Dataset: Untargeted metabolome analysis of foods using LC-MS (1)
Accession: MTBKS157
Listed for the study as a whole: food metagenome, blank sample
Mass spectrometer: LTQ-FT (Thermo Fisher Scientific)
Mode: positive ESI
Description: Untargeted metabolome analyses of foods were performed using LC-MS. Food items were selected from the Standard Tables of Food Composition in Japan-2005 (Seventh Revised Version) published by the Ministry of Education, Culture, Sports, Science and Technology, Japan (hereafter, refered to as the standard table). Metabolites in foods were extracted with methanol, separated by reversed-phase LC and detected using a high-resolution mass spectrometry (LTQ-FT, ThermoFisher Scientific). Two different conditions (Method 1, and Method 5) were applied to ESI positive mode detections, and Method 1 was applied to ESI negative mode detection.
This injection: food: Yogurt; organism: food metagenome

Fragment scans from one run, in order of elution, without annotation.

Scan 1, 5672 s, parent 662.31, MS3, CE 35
#Ion m/z, INTENSITY
218.8246, 1549
236.9946, 756
247.1832, 2129
254.2297, 1500
265.0414, 1627
291.2085, 10000
292.4471, 6514
299.0050, 943
316.1697, 3279
335.3394, 1134
335.9835, 1205
425.6405, 695
491.2037, 1927
513.0363, 1131
529.2532, 1672
535.1498, 4028
556.7820, 1315
574.4567, 2228
612.4913, 850
617.4559, 2128
618.2514, 5264
645.2683, 2649

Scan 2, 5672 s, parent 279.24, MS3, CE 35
#Ion m/z, INTENSITY
97.0556, 729
98.9460, 370
109.1235, 1267
111.0127, 344
134.8965, 399
136.8829, 389
145.3745, 385
147.1690, 529
151.1223, 330
161.1393, 415
169.0901, 1362
183.0832, 3499
187.1292, 346
193.2596, 366
203.1094, 3230
221.1913, 10000
235.1589, 1171
237.2953, 2993
243.1835, 3049
249.4050, 334
251.4365, 454
261.1884, 4573

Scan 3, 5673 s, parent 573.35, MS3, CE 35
#Ion m/z, INTENSITY
177.0963, 1631
193.2208, 2036
199.3538, 631
223.3860, 1986
237.3294, 2720
291.1127, 10000
308.7299, 1075
323.1863, 1132
333.3710, 873
334.9779, 508
358.8742, 1926
402.8344, 4253
447.3110, 3965
485.5112, 936
511.3961, 1388
529.2551, 5400
530.3886, 506
553.7133, 2642

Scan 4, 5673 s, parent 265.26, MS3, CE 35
#Ion m/z, INTENSITY
78.9012, 567
134.9485, 476
136.8830, 323
151.0765, 1249
160.8957, 628
165.2687, 732
190.9092, 495
247.2763, 10000

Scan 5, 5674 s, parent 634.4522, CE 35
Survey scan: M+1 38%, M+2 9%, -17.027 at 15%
#Ion m/z, INTENSITY
291.2747, 403
335.1409, 520
617.3578, 10000

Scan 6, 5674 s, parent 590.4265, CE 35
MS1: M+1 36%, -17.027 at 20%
#Ion m/z, INTENSITY
291.2845, 372
335.0737, 320
447.2697, 316
529.4008, 309
573.2537, 10000

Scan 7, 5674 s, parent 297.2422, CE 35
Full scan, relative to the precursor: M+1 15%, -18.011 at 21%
#Ion m/z, INTENSITY
152.9416, 372
197.1836, 340
237.2568, 495
239.0946, 1151
261.3267, 341
279.1996, 10000

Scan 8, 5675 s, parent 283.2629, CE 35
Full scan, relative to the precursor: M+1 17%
#Ion m/z, INTENSITY
95.0642, 441
101.0543, 626
108.9259, 378
120.9284, 495
135.0312, 546
149.0596, 814
157.0682, 392
163.0549, 382
185.0576, 552
199.0238, 733
205.1500, 302
223.0445, 343
225.0515, 778
227.0880, 687
241.1537, 347
247.2174, 3464
265.2346, 10000

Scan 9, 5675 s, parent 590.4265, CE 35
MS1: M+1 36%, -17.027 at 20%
#Ion m/z, INTENSITY
291.1733, 484
573.2830, 10000
574.3101, 3777

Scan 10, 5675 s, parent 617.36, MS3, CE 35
#Ion m/z, INTENSITY
193.2116, 658
209.1714, 587
235.0991, 1743
247.2318, 2146
255.2289, 1460
273.2799, 1302
279.0305, 1113
291.2516, 10000
299.0504, 1132
317.2473, 3528
335.1973, 4292
343.3932, 1150
361.1246, 547
397.2969, 2566
403.1901, 1594
405.0464, 545
441.1009, 853
485.3127, 1456
491.1703, 2529
529.3887, 2179
573.3405, 5435
598.9907, 774

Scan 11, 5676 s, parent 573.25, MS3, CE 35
#Ion m/z, INTENSITY
176.2351, 569
176.9342, 446
187.0275, 396
188.9817, 554
209.1383, 408
221.0212, 1338
235.0090, 1357
247.1320, 335
255.3107, 716
291.2650, 10000
315.2930, 409
317.2817, 720
323.1871, 344
335.0985, 1771
343.0536, 1240
361.2860, 978
378.9479, 474
403.4468, 754
447.3492, 4709
485.2665, 1995
529.2700, 3218
555.1306, 553

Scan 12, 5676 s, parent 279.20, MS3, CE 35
#Ion m/z, INTENSITY
90.7613, 670
95.0276, 2225
96.8117, 641
108.9388, 806
120.9840, 630
134.9297, 1611
137.0627, 837
146.9398, 1281
155.2059, 589
161.1643, 777
167.1774, 575
169.0734, 2367
175.2417, 614
183.0530, 3706
187.1434, 541
195.0193, 1040
203.1960, 2281
221.2127, 10000
233.2884, 676
237.2452, 4543
243.1619, 3545
261.2285, 6562
